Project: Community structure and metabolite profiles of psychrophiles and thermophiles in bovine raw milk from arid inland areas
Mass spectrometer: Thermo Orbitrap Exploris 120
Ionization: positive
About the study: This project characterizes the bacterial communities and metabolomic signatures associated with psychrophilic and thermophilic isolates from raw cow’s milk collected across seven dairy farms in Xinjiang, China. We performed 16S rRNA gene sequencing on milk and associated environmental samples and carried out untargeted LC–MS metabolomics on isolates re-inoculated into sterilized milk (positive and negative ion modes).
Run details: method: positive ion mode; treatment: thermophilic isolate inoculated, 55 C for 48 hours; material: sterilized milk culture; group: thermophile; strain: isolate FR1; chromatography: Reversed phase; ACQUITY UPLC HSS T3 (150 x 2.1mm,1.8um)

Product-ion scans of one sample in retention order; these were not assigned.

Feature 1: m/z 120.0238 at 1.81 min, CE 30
|peak_mz|Relative intensity|
|:-:|:-:|
|120.024|1.000|
|73.084|0.327|

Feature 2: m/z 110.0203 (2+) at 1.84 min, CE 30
|peak_mz|Relative intensity|
|:-:|:-:|
|87.004|1.000|
|77.999|0.462|
|89.507|0.258|
|98.512|0.251|
|113.964|0.243|
|131.975|0.170|
|88.004|0.142|
|110.020|0.081|
|99.512|0.076|
|87.505|0.053|
|154.991|0.043|
|98.015|0.039|
|86.007|0.030|
|118.528|0.029|
|107.020|0.029|
|78.500|0.025|
|97.010|0.024|
|68.993|0.024|

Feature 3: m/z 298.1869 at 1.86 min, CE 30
|peak_mz|Relative intensity|
|:-:|:-:|
|160.363|1.000|
|87.000|0.948|
|89.885|0.940|

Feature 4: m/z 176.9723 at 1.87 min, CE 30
|peak_mz|Relative intensity|
|:-:|:-:|
|114.972|1.000|
|176.973|0.268|
|80.557|0.174|
|62.259|0.168|
|114.017|0.160|

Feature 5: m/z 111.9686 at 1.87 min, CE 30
|peak_mz|Relative intensity|
|:-:|:-:|
|88.004|1.000|
|89.002|0.488|
|97.010|0.339|
|42.034|0.185|
|98.007|0.154|
|78.999|0.076|
|70.942|0.051|
|100.011|0.038|
|90.001|0.035|
|79.997|0.033|
|88.953|0.020|
|111.969|0.019|
|108.020|0.013|
|101.012|0.013|
|106.015|0.010|

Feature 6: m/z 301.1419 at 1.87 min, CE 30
|peak_mz|Relative intensity|
|:-:|:-:|
|301.144|1.000|
|284.242|0.860|
|62.934|0.819|
|199.812|0.787|

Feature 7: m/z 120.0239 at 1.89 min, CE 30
|peak_mz|Relative intensity|
|:-:|:-:|
|120.024|1.000|
|96.853|0.186|
|47.958|0.170|

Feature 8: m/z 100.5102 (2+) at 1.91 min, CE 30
|peak_mz|Relative intensity|
|:-:|:-:|
|79.018|1.000|
|59.061|0.735|
|70.013|0.365|
|56.965|0.293|
|55.054|0.244|
|88.024|0.215|
|149.574|0.142|
|67.732|0.142|
|46.490|0.139|
|54.560|0.134|
|70.432|0.119|
|50.392|0.118|
|67.510|0.117|
|67.115|0.115|
|50.961|0.109|

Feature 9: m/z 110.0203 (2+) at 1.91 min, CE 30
|peak_mz|Relative intensity|
|:-:|:-:|
|87.004|1.000|
|77.999|0.471|
|98.512|0.263|
|89.507|0.255|
|113.964|0.244|
|131.975|0.173|
|88.004|0.146|
|99.512|0.079|
|110.020|0.075|
|87.505|0.055|
|154.991|0.041|
|98.015|0.036|
|86.007|0.033|
|107.020|0.029|
|118.528|0.026|
|97.010|0.026|
|68.993|0.023|
|78.500|0.022|

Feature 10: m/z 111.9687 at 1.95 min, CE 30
|peak_mz|Relative intensity|
|:-:|:-:|
|88.004|1.000|
|89.002|0.506|
|97.010|0.364|
|42.034|0.203|
|98.007|0.180|
|78.999|0.067|
|90.001|0.040|
|70.942|0.039|
|100.012|0.034|
|79.997|0.029|
|111.969|0.026|
|88.952|0.018|
|101.011|0.015|
|69.994|0.015|
|99.006|0.013|
|91.006|0.013|
|59.049|0.011|
|106.016|0.010|

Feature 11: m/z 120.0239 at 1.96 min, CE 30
|peak_mz|Relative intensity|
|:-:|:-:|
|120.024|1.000|
|59.060|0.237|
|60.014|0.228|

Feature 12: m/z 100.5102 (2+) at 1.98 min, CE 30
|peak_mz|Relative intensity|
|:-:|:-:|
|79.018|1.000|
|59.061|0.570|
|88.023|0.345|
|56.965|0.260|
|90.526|0.245|
|67.510|0.173|
|55.054|0.137|
|70.013|0.115|
|60.045|0.107|
|55.018|0.093|
|83.013|0.090|
|72.045|0.087|
|89.002|0.085|
|83.049|0.080|
|59.049|0.075|
|76.515|0.056|
|88.005|0.053|
|56.050|0.053|

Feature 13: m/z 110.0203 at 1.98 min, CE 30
|peak_mz|Relative intensity|
|:-:|:-:|
|87.004|1.000|
|77.999|0.462|
|42.034|0.183|
|88.004|0.144|
|110.020|0.067|
|98.015|0.035|
|86.007|0.034|
|107.020|0.029|
|97.010|0.027|
|68.994|0.022|
|99.014|0.018|
|77.001|0.017|
|96.010|0.017|
|90.008|0.016|
|59.049|0.014|
|78.999|0.011|

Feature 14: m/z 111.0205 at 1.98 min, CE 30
|peak_mz|Relative intensity|
|:-:|:-:|
|87.004|1.000|
|88.004|0.329|
|77.999|0.297|
|42.034|0.210|
|97.010|0.092|
|89.002|0.080|
|96.010|0.039|
|98.008|0.029|
|78.999|0.020|
|99.014|0.016|
|107.020|0.012|

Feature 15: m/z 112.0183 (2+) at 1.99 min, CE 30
|peak_mz|Relative intensity|
|:-:|:-:|
|88.004|1.000|
|89.002|0.619|
|99.513|0.370|
|97.010|0.295|
|100.510|0.212|
|88.503|0.207|
|98.007|0.192|
|115.964|0.116|
|78.999|0.081|
|133.975|0.071|
|117.960|0.067|
|90.507|0.057|
|70.942|0.055|
|135.970|0.051|
|100.012|0.049|
|138.981|0.041|
|89.504|0.037|
|90.001|0.035|

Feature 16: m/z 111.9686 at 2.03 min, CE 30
|peak_mz|Relative intensity|
|:-:|:-:|
|88.004|1.000|
|89.002|0.509|
|97.010|0.335|
|42.034|0.179|
|98.007|0.164|
|78.999|0.057|
|70.942|0.045|
|90.001|0.030|
|100.013|0.028|
|79.997|0.025|
|111.969|0.020|
|101.011|0.017|
|88.952|0.015|
|108.020|0.011|
|70.029|0.010|

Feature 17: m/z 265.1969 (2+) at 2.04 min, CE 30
|peak_mz|Relative intensity|
|:-:|:-:|
|102.091|1.000|
|346.224|0.569|
|146.118|0.566|
|123.117|0.422|
|302.199|0.404|
|443.434|0.219|
|62.061|0.219|
|89.176|0.218|
|278.548|0.216|
|180.628|0.206|
|68.932|0.197|
|146.104|0.193|

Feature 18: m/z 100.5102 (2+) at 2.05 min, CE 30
|peak_mz|Relative intensity|
|:-:|:-:|
|79.018|1.000|
|59.061|0.670|
|88.023|0.371|
|56.965|0.258|
|90.526|0.219|
|67.510|0.211|
|70.013|0.207|
|55.054|0.116|
|88.004|0.113|
|83.049|0.097|
|76.516|0.096|
|60.045|0.092|
|83.013|0.090|
|72.045|0.078|
|55.018|0.073|
|58.505|0.061|
|97.009|0.050|
|81.521|0.049|

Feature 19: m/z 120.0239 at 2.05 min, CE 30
|peak_mz|Relative intensity|
|:-:|:-:|
|120.024|1.000|
|73.085|0.167|
|97.008|0.150|
|74.061|0.114|
|91.055|0.089|
|59.061|0.081|
|72.081|0.073|
|65.006|0.070|
|57.034|0.069|
|113.964|0.063|
|93.070|0.062|
|56.050|0.058|
|60.076|0.055|
|43.018|0.053|
|96.942|0.051|
|78.931|0.047|
|73.079|0.045|

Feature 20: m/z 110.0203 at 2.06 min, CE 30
|peak_mz|Relative intensity|
|:-:|:-:|
|87.004|1.000|
|77.999|0.308|
|42.034|0.182|
|88.004|0.124|
|96.010|0.044|
|97.010|0.039|
|86.007|0.034|
|78.999|0.013|
|68.994|0.012|
|99.014|0.011|
|77.001|0.011|

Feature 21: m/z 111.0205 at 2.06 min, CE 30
|peak_mz|Relative intensity|
|:-:|:-:|
|87.004|1.000|
|88.004|0.320|
|77.999|0.303|
|42.034|0.188|
|97.010|0.096|
|89.002|0.071|
|96.010|0.048|
|78.999|0.026|
|98.008|0.020|
|99.013|0.011|

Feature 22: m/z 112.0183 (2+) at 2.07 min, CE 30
|peak_mz|Relative intensity|
|:-:|:-:|
|88.004|1.000|
|89.002|0.640|
|99.512|0.361|
|97.010|0.300|
|100.510|0.267|
|88.503|0.236|
|98.007|0.224|
|115.965|0.120|
|133.975|0.091|
|79.498|0.076|
|70.942|0.071|
|78.999|0.069|
|117.960|0.068|
|100.012|0.055|
|90.507|0.053|
|79.997|0.048|
|138.981|0.042|
|90.001|0.040|

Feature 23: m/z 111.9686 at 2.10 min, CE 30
|peak_mz|Relative intensity|
|:-:|:-:|
|88.004|1.000|
|89.002|0.474|
|97.010|0.324|
|42.034|0.187|
|98.007|0.166|
|78.999|0.089|
|70.942|0.059|
|90.001|0.033|
|100.012|0.030|
|79.997|0.024|
|101.011|0.024|
|111.968|0.017|
|88.953|0.011|

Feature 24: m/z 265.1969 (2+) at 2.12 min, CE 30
|peak_mz|Relative intensity|
|:-:|:-:|
|102.092|1.000|
|146.118|0.690|
|346.224|0.667|
|123.117|0.647|
|302.196|0.284|
|265.196|0.237|
|106.087|0.204|
|62.060|0.198|
|81.070|0.177|
|347.227|0.138|
|468.332|0.118|
|246.135|0.076|
|424.308|0.069|
|215.153|0.063|
|103.095|0.061|
|95.086|0.055|
|242.891|0.054|
|147.122|0.041|

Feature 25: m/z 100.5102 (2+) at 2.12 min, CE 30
|peak_mz|Relative intensity|
|:-:|:-:|
|79.018|1.000|
|59.061|0.635|
|70.013|0.425|
|88.023|0.267|
|72.081|0.212|
|56.965|0.194|
|55.054|0.180|
|67.510|0.158|
|168.222|0.135|
|144.025|0.117|

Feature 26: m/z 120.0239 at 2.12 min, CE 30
|peak_mz|Relative intensity|
|:-:|:-:|
|120.024|1.000|
|59.197|0.247|
|91.055|0.236|
|48.436|0.221|
|65.624|0.205|

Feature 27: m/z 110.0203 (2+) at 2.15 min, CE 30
|peak_mz|Relative intensity|
|:-:|:-:|
|87.004|1.000|
|77.999|0.359|
|113.964|0.208|
|98.512|0.142|
|88.004|0.109|
|89.507|0.102|
|131.975|0.100|
|87.506|0.055|
|99.512|0.044|
|86.007|0.035|
|96.010|0.032|
|97.010|0.029|
|78.500|0.018|
|68.993|0.015|
|66.491|0.014|
|99.013|0.013|
|115.965|0.012|
|77.001|0.012|

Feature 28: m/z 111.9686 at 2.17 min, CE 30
|peak_mz|Relative intensity|
|:-:|:-:|
|88.004|1.000|
|89.002|0.479|
|97.010|0.331|
|42.034|0.206|
|98.007|0.141|
|78.999|0.097|
|70.942|0.052|
|79.997|0.034|
|100.012|0.032|
|90.001|0.030|
|111.969|0.023|
|88.953|0.017|
|101.011|0.016|
|43.037|0.014|
|91.006|0.014|
|106.015|0.012|

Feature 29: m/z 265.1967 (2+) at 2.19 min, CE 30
|peak_mz|Relative intensity|
|:-:|:-:|
|102.092|1.000|
|146.118|0.716|
|123.118|0.670|
|346.223|0.557|
|302.198|0.396|
|265.197|0.331|
|62.060|0.277|
|106.087|0.255|
|81.070|0.221|
|97.028|0.165|
|490.954|0.129|
|67.608|0.123|
|65.590|0.121|
|69.137|0.105|
|87.445|0.102|

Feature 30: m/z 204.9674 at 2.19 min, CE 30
|peak_mz|Relative intensity|
|:-:|:-:|
|149.024|1.000|
|119.541|0.156|
|132.726|0.154|
|86.197|0.152|
|99.983|0.146|
|52.810|0.146|

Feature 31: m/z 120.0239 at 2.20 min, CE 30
|peak_mz|Relative intensity|
|:-:|:-:|
|120.024|1.000|
|97.008|0.315|
|73.084|0.209|
|102.013|0.209|

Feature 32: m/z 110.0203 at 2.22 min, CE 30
|peak_mz|Relative intensity|
|:-:|:-:|
|87.004|1.000|
|77.999|0.348|
|42.034|0.177|
|88.004|0.126|
|96.010|0.041|
|86.007|0.030|
|97.010|0.028|
|68.994|0.016|
|77.001|0.013|
|99.014|0.010|

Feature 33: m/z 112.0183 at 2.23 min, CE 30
|peak_mz|Relative intensity|
|:-:|:-:|
|88.005|1.000|
|89.002|0.525|
|97.010|0.317|
|42.034|0.203|
|98.007|0.193|
|78.999|0.079|
|70.942|0.063|
|100.012|0.047|
|90.001|0.038|
|79.997|0.038|
|71.941|0.022|
|88.953|0.019|
|101.012|0.016|
|43.037|0.013|
|109.018|0.012|
|106.015|0.011|
|75.996|0.011|

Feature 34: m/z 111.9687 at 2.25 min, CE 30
|peak_mz|Relative intensity|
|:-:|:-:|
|88.004|1.000|
|89.002|0.472|
|97.010|0.313|
|42.034|0.213|
|98.008|0.155|
|78.999|0.093|
|70.942|0.053|
|100.013|0.038|
|79.997|0.035|
|90.001|0.034|
|111.969|0.017|
|91.006|0.017|
|88.953|0.014|
|106.016|0.011|
|101.011|0.011|
|99.006|0.010|

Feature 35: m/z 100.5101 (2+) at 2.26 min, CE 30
|peak_mz|Relative intensity|
|:-:|:-:|
|79.018|1.000|
|59.061|0.609|
|88.023|0.424|
|70.013|0.376|
|56.965|0.223|
|55.055|0.192|
|58.486|0.173|
|90.526|0.169|
|92.700|0.169|
|67.510|0.164|
|184.814|0.146|
|50.289|0.145|
|63.282|0.135|
|58.505|0.131|
|51.889|0.130|
|87.941|0.129|
|82.605|0.115|

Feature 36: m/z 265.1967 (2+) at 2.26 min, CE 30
|peak_mz|Relative intensity|
|:-:|:-:|
|102.091|1.000|
|123.117|0.832|
|346.223|0.661|
|146.118|0.590|
|107.086|0.254|
|265.194|0.228|
|64.050|0.198|
|84.580|0.189|

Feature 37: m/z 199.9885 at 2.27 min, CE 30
|peak_mz|Relative intensity|
|:-:|:-:|
|154.042|1.000|
|155.046|0.061|
|114.971|0.024|
|118.065|0.023|
|141.011|0.018|
|119.073|0.013|
|74.097|0.011|

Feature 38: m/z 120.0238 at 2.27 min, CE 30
|peak_mz|Relative intensity|
|:-:|:-:|
|120.024|1.000|
|85.715|0.282|
|49.539|0.247|
|52.661|0.235|

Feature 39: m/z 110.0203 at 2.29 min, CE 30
|peak_mz|Relative intensity|
|:-:|:-:|
|87.004|1.000|
|77.999|0.336|
|42.034|0.170|
|88.004|0.117|
|96.010|0.041|
|97.010|0.029|
|86.007|0.028|
|68.994|0.012|
|107.020|0.011|
|77.001|0.010|

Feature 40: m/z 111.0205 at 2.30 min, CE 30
|peak_mz|Relative intensity|
|:-:|:-:|
|87.004|1.000|
|77.999|0.328|
|88.004|0.308|
|42.034|0.191|
|97.010|0.093|
|89.002|0.078|
|96.010|0.038|
|78.999|0.024|
|98.008|0.023|
|99.014|0.018|
|68.994|0.014|
|107.020|0.013|
|70.942|0.011|

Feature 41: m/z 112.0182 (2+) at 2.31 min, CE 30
|peak_mz|Relative intensity|
|:-:|:-:|
|88.004|1.000|
|89.002|0.542|
|97.010|0.309|
|99.512|0.288|
|88.503|0.213|
|100.510|0.191|
|98.007|0.177|
|115.964|0.110|
|133.975|0.090|
|70.942|0.078|
|117.960|0.054|
|78.999|0.053|
|138.981|0.051|
|79.498|0.048|
|100.013|0.042|
|90.001|0.042|
|116.972|0.037|
|79.997|0.037|

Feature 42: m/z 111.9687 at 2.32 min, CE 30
|peak_mz|Relative intensity|
|:-:|:-:|
|88.004|1.000|
|89.002|0.459|
|97.010|0.343|
|42.034|0.200|
|98.007|0.146|
|78.999|0.076|
|70.942|0.052|
|90.001|0.041|
|100.012|0.033|
|79.997|0.029|
|108.020|0.020|
|111.969|0.019|
|88.953|0.018|
|99.006|0.015|
|71.941|0.014|
|69.070|0.012|
|101.011|0.011|

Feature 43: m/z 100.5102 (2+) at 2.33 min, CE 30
|peak_mz|Relative intensity|
|:-:|:-:|
|79.018|1.000|
|59.060|0.607|
|70.013|0.222|
|88.023|0.184|
|56.965|0.169|
|67.510|0.169|
|55.055|0.141|
|61.658|0.118|
|58.360|0.111|
|45.729|0.105|
|57.012|0.104|
|76.515|0.104|

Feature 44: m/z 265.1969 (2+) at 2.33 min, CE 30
|peak_mz|Relative intensity|
|:-:|:-:|
|102.092|1.000|
|346.224|0.689|
|123.117|0.576|
|146.117|0.344|
|84.081|0.329|
|347.226|0.316|
|81.070|0.295|
|302.198|0.285|
|121.974|0.271|

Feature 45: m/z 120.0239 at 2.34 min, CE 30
|peak_mz|Relative intensity|
|:-:|:-:|
|120.024|1.000|
|73.085|0.259|

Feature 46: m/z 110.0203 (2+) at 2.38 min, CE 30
|peak_mz|Relative intensity|
|:-:|:-:|
|87.004|1.000|
|77.999|0.459|
|98.512|0.251|
|89.507|0.241|
|113.964|0.238|
|131.975|0.169|
|88.004|0.125|
|110.020|0.078|
|99.512|0.074|
|87.506|0.054|
|154.991|0.041|
|86.007|0.034|
|98.015|0.033|
|107.020|0.030|
|118.528|0.026|
|97.010|0.024|
|68.994|0.023|
|78.501|0.021|

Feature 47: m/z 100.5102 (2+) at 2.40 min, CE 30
|peak_mz|Relative intensity|
|:-:|:-:|
|79.018|1.000|
|59.061|0.675|
|88.023|0.454|
|70.013|0.385|
|56.965|0.312|
|55.018|0.158|
|55.055|0.138|
|60.045|0.121|
|53.377|0.118|
|58.505|0.113|
|110.339|0.105|
|63.370|0.102|
|50.529|0.101|

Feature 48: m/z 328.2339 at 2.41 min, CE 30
|peak_mz|Relative intensity|
|:-:|:-:|
|89.060|1.000|
|133.086|0.597|
|56.904|0.409|
|308.245|0.394|
|59.067|0.364|

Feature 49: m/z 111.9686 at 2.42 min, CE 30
|peak_mz|Relative intensity|
|:-:|:-:|
|88.004|1.000|
|89.002|0.461|
|97.010|0.355|
|42.034|0.202|
|98.007|0.151|
|78.999|0.081|
|70.942|0.060|
|90.001|0.050|
|100.012|0.040|
|79.997|0.036|
|111.968|0.021|
|101.011|0.020|
|88.953|0.015|
|70.958|0.011|
|99.006|0.010|

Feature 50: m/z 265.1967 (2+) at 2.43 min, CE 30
|peak_mz|Relative intensity|
|:-:|:-:|
|102.092|1.000|
|346.225|0.535|
|123.117|0.459|
|164.610|0.324|
|146.118|0.306|
|152.120|0.220|
|196.635|0.214|
|95.900|0.212|
|282.245|0.203|
|485.797|0.203|
|57.708|0.179|
|71.499|0.172|

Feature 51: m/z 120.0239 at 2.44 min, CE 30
|peak_mz|Relative intensity|
|:-:|:-:|
|120.024|1.000|
|71.090|0.284|
|102.013|0.250|
|97.008|0.250|
|53.964|0.246|

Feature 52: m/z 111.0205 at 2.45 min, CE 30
|peak_mz|Relative intensity|
|:-:|:-:|
|87.004|1.000|
|77.999|0.317|
|88.004|0.305|
|42.034|0.192|
|97.010|0.091|
|89.002|0.075|
|96.009|0.040|
|98.008|0.025|
|78.999|0.025|
|68.994|0.015|
|99.014|0.014|
|107.020|0.011|

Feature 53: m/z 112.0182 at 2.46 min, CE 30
|peak_mz|Relative intensity|
|:-:|:-:|
|88.004|1.000|
|89.002|0.564|
|97.010|0.318|
|98.007|0.219|
|42.034|0.184|
|112.018|0.067|
|100.012|0.064|
|90.001|0.053|
|78.999|0.050|
|108.020|0.048|
|88.953|0.046|
|70.942|0.034|
|101.011|0.027|
|79.997|0.026|
|109.018|0.020|
|59.049|0.020|
|106.963|0.016|
|91.006|0.015|

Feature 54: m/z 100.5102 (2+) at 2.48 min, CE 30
|peak_mz|Relative intensity|
|:-:|:-:|
|79.018|1.000|
|59.061|0.615|
|70.013|0.342|
|88.024|0.318|
|67.510|0.175|
|89.002|0.130|
|107.665|0.108|
|112.852|0.108|
|154.323|0.105|
|110.335|0.104|
|59.064|0.103|
|83.223|0.101|
|73.083|0.099|
|56.965|0.095|
|54.635|0.089|
|62.659|0.088|

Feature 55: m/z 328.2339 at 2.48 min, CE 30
|peak_mz|Relative intensity|
|:-:|:-:|
|89.060|1.000|
|84.749|0.550|
|275.928|0.519|
|83.202|0.505|
|54.422|0.481|
|144.285|0.460|
|133.582|0.459|
|51.665|0.456|
|52.169|0.447|
|80.978|0.443|
|168.662|0.426|
|89.476|0.416|

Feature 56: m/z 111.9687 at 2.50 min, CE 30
|peak_mz|Relative intensity|
|:-:|:-:|
|88.004|1.000|
|89.002|0.500|
|97.010|0.311|
|42.034|0.191|
|98.007|0.157|
|78.999|0.069|
|70.942|0.050|
|90.001|0.037|
|100.012|0.030|
|111.969|0.027|
|79.997|0.020|
|88.953|0.015|
|69.994|0.015|
|99.007|0.012|
|101.011|0.012|
|84.081|0.010|

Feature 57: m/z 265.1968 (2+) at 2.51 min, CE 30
|peak_mz|Relative intensity|
|:-:|:-:|
|102.092|1.000|
|346.224|0.594|
|164.610|0.321|
|326.442|0.244|
|151.254|0.226|
|81.071|0.224|
|136.299|0.216|
|69.815|0.213|
|149.669|0.209|
|77.381|0.209|
|115.924|0.197|
|140.088|0.191|
|90.714|0.186|

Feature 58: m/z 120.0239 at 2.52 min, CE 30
|peak_mz|Relative intensity|
|:-:|:-:|
|120.024|1.000|
|54.927|0.309|

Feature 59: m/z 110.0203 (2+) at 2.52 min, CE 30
|peak_mz|Relative intensity|
|:-:|:-:|
|87.004|1.000|
|77.999|0.456|
|98.512|0.261|
|89.507|0.243|
|113.964|0.238|
|131.975|0.167|
|88.004|0.128|
|110.020|0.075|
|99.512|0.066|
|87.506|0.056|
|154.991|0.040|
|98.015|0.034|
|86.007|0.034|
|107.020|0.029|
|97.010|0.027|
|118.528|0.025|
|78.500|0.023|
|68.994|0.021|

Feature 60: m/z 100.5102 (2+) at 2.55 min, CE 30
|peak_mz|Relative intensity|
|:-:|:-:|
|79.018|1.000|
|59.061|0.499|
|88.023|0.459|
|70.013|0.337|
|56.965|0.312|
|88.004|0.259|
|55.054|0.206|
|122.317|0.171|
|102.426|0.152|
|60.732|0.149|
|90.526|0.141|
|86.267|0.138|
|77.646|0.126|
